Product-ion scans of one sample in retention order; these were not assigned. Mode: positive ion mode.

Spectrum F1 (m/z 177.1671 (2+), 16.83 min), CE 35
	[151.125]=126
	[168.693]=999
	[203.202]=181

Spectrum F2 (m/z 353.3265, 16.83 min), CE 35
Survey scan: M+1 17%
	[129.145]=350
	[208.164]=223
	[279.244]=999
	[335.333]=197

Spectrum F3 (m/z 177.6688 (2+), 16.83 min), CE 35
	[151.122]=121
	[168.753]=999
	[203.232]=171

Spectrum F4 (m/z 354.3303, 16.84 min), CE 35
	[112.115]=119
	[129.151]=294
	[208.252]=204
	[209.235]=179
	[279.239]=239
	[280.273]=999
	[336.411]=269
	[337.402]=145

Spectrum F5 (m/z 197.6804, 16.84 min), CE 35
	[69.063]=798
	[71.028]=152
	[79.057]=393
	[93.119]=473
	[96.124]=111
	[109.050]=175
	[119.135]=46
	[121.126]=999
	[151.085]=42
	[154.171]=63
	[163.058]=265

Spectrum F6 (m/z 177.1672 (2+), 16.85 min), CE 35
	[151.114]=124
	[168.654]=999
	[203.269]=184

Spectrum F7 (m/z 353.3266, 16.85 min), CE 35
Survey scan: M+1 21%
	[129.137]=366
	[279.252]=999
	[335.375]=242
	[336.366]=138

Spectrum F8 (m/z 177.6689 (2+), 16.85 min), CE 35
	[151.113]=119
	[168.817]=999
	[203.247]=174

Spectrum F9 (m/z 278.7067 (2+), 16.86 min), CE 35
	[207.166]=392
	[208.165]=999
	[250.340]=59
	[260.177]=62

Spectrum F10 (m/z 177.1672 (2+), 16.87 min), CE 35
	[151.115]=124
	[168.677]=999
	[203.208]=191

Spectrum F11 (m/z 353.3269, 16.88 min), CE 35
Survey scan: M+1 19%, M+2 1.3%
	[129.156]=321
	[208.212]=239
	[279.236]=999
	[335.381]=216
	[336.388]=128

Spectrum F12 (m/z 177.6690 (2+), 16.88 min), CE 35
	[151.171]=111
	[168.776]=999
	[203.247]=180

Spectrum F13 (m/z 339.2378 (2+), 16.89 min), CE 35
	[122.971]=171
	[130.198]=128
	[163.180]=392
	[165.120]=999
	[209.972]=473
	[236.061]=216
	[279.230]=448
	[280.586]=246
	[282.373]=325
	[293.096]=503
	[295.432]=243
	[299.169]=157
	[300.868]=188
	[311.093]=127
	[321.075]=961
	[324.660]=118
	[353.491]=626
	[515.340]=157

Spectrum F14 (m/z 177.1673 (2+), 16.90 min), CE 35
	[151.205]=118
	[168.698]=999
	[203.290]=197

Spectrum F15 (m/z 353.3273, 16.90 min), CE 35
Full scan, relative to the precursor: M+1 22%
	[129.159]=355
	[207.262]=175
	[208.177]=242
	[279.281]=999
	[335.311]=207
	[336.313]=121

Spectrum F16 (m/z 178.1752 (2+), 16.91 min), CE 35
	[169.555]=999
	[203.199]=48

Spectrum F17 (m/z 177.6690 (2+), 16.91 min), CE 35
	[151.092]=106
	[168.801]=999
	[203.249]=149

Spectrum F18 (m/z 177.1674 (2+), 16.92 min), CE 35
	[151.126]=131
	[168.687]=999
	[203.210]=189

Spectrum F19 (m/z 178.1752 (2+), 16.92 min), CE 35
	[169.568]=999
	[203.209]=54

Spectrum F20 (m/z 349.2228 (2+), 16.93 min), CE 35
	[129.217]=49
	[160.286]=175
	[165.109]=42
	[168.684]=220
	[177.209]=999
	[182.998]=51
	[203.194]=92
	[208.260]=40
	[279.280]=48

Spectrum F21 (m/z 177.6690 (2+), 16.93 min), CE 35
	[151.116]=141
	[168.611]=999
	[169.252]=247
	[203.218]=210

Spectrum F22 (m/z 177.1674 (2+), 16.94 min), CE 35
	[151.170]=143
	[168.682]=999
	[203.255]=199

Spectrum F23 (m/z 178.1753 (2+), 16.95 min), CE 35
	[169.620]=999
	[203.253]=55

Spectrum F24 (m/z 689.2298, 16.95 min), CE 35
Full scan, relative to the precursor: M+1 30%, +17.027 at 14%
	[347.939]=90
	[365.225]=94
	[503.874]=99
	[508.118]=119
	[517.345]=80
	[519.161]=114
	[543.177]=84
	[600.440]=90
	[601.422]=122
	[618.403]=903
	[630.356]=85
	[633.431]=150
	[641.505]=149
	[645.353]=108
	[658.818]=115
	[661.346]=437
	[671.348]=999
	[672.374]=687

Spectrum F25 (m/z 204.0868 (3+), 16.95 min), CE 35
	[129.158]=64
	[158.144]=429
	[186.018]=999
	[195.707]=149

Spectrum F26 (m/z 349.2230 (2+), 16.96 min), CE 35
	[129.203]=41
	[151.089]=43
	[160.201]=176
	[168.744]=219
	[177.189]=999
	[182.965]=44
	[203.243]=86
	[279.321]=62

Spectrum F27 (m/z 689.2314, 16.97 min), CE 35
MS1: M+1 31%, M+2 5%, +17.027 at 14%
	[559.001]=53
	[561.356]=49
	[562.063]=51
	[578.179]=115
	[590.167]=166
	[591.339]=60
	[600.206]=213
	[601.439]=88
	[602.389]=115
	[614.209]=67
	[615.096]=123
	[617.699]=48
	[618.334]=526
	[633.310]=101
	[645.213]=53
	[661.364]=301
	[671.268]=999
	[672.356]=299

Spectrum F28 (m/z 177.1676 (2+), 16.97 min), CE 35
	[151.218]=131
	[168.683]=999
	[203.224]=186

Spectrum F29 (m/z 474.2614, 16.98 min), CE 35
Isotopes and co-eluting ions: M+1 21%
	[165.123]=102
	[222.128]=999
	[236.186]=72
	[293.234]=40
	[456.352]=93
	[457.400]=254

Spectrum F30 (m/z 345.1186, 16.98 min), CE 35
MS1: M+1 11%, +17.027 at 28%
	[158.197]=63
	[164.965]=306
	[183.105]=140
	[218.147]=100
	[248.947]=598
	[253.301]=121
	[279.917]=71
	[288.318]=155
	[291.153]=171
	[301.314]=73
	[308.898]=349
	[318.260]=72
	[322.969]=160
	[326.352]=125
	[327.128]=999
	[329.248]=66
	[330.112]=589
	[337.208]=79

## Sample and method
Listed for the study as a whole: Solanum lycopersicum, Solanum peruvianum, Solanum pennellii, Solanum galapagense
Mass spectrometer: LTQ-FT (Thermo Fisher Scientific)
This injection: tissue: fruit; cultivar: LA0716; organism: Solanum pennellii
Study: Comparison of fruit metabolites among tomato varieties 2
